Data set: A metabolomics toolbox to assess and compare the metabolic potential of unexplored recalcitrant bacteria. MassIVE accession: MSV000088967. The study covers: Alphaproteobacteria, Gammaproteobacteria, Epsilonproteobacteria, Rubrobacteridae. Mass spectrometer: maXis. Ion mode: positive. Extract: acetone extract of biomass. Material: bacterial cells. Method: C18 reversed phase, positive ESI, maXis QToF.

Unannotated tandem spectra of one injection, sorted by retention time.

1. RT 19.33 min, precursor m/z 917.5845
917.5837 100
915.6038 2
637.3431 1

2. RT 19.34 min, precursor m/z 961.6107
961.6105 100
959.6316 6

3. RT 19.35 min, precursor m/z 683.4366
683.4367 100
681.4622 5
681.4219 3

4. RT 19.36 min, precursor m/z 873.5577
873.5573 100
871.5778 3

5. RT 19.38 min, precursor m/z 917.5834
917.5840 100
915.6053 13

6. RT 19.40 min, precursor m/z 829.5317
829.5312 100
827.5511 3
483.3826 2
377.3039 1
367.2859 1

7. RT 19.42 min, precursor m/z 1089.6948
1089.6937 100
1087.6791 3
902.5922 2
901.5875 2
881.4738 1
810.4570 1
809.4538 4
765.4268 1
621.3486 1

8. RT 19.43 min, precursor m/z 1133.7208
1133.7198 100
1131.7037 3
947.6207 1
946.6175 3
945.6141 4
925.5015 1
855.4846 1
854.4844 2
853.4777 5
665.3743 1

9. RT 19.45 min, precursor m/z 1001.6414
1001.6416 100
999.6248 2
813.5372 1
721.4006 1

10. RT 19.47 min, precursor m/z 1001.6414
1001.6429 100
999.6273 2
813.5328 1
721.3990 1

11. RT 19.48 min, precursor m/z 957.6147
957.6146 100
955.5995 3
677.3730 1

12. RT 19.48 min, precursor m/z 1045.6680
1045.6677 100
1043.6555 3
980.6046 1
979.5931 1
857.5583 2
765.4272 2
